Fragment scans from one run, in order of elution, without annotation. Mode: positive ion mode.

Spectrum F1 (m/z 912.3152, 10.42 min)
BEGIN PEAKS
peak 912.312 100
peak 613.889 5
peak 612.884 12
peak 611.878 18
peak 610.873 30
peak 609.866 35
peak 608.860 47
peak 607.853 32
peak 606.847 3
END PEAKS

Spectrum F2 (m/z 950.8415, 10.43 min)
BEGIN PEAKS
peak 933.787 83
peak 677.547 28
peak 653.545 36
peak 651.532 67
peak 649.517 37
peak 631.563 36
peak 629.548 63
peak 627.532 10
peak 623.500 21
peak 605.548 37
peak 603.533 100
peak 577.517 55
peak 339.283 16
peak 313.258 9
END PEAKS

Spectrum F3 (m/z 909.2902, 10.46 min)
BEGIN PEAKS
peak 909.296 100
peak 905.758 9
peak 625.505 2
peak 612.885 2
peak 611.877 5
peak 610.875 5
peak 609.861 8
peak 608.858 8
peak 607.850 12
peak 606.850 12
peak 605.839 12
peak 604.834 8
peak 580.543 1
peak 579.534 2
END PEAKS

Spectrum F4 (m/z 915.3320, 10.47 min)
BEGIN PEAKS
peak 915.332 100
peak 613.891 10
peak 612.886 25
peak 611.879 39
peak 610.873 29
peak 609.867 4
END PEAKS

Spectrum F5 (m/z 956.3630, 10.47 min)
BEGIN PEAKS
peak 956.353 100
peak 953.710 9
peak 952.716 3
peak 673.516 5
peak 672.508 6
peak 671.501 4
peak 671.485 5
peak 628.540 8
peak 625.523 3
peak 612.890 5
peak 59.063 5
END PEAKS

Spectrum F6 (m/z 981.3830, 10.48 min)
BEGIN PEAKS
peak 981.390 100
peak 964.715 18
peak 923.313 2
peak 655.492 4
peak 504.100 2
peak 503.130 6
peak 430.081 6
peak 429.090 7
peak 355.071 17
peak 342.014 3
peak 281.056 9
peak 221.089 5
peak 147.062 3
peak 88.113 12
END PEAKS

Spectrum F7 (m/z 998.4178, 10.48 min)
BEGIN PEAKS
peak 998.414 100
peak 929.723 2
peak 102.129 9
peak 100.110 3
peak 88.114 5
peak 60.083 1
END PEAKS

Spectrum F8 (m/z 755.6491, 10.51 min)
BEGIN PEAKS
peak 755.649 100
peak 738.607 3
peak 695.588 4
peak 670.569 1
peak 481.417 2
peak 369.352 21
peak 365.136 2
peak 327.236 3
peak 88.111 4
peak 82.945 1
peak 59.062 16
END PEAKS

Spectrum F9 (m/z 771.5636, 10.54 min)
BEGIN PEAKS
peak 771.556 100
peak 369.349 16
peak 343.194 53
END PEAKS

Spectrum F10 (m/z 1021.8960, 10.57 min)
BEGIN PEAKS
peak 1004.827 100
peak 961.740 28
peak 961.711 42
peak 881.783 40
peak 881.735 67
peak 577.540 32
peak 163.002 23
peak 88.113 90
END PEAKS

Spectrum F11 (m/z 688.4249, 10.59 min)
BEGIN PEAKS
peak 671.471 20
peak 653.453 14
peak 503.304 52
peak 415.237 4
peak 369.353 100
peak 309.185 3
peak 177.110 8
peak 161.136 5
peak 133.087 16
END PEAKS

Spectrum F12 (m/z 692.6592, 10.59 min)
BEGIN PEAKS
peak 675.596 4
peak 371.359 68
peak 370.355 100
peak 369.352 47
peak 161.132 3
END PEAKS

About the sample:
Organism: Rattus norvegicus
Study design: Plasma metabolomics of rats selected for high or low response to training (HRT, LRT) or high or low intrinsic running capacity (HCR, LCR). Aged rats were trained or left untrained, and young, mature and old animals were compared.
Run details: material: plasma; time: 126 week of age; treatment: untrained control; sex: Male; method: RP LC-QTOF; strain: low capacity runner (LCR)
Title: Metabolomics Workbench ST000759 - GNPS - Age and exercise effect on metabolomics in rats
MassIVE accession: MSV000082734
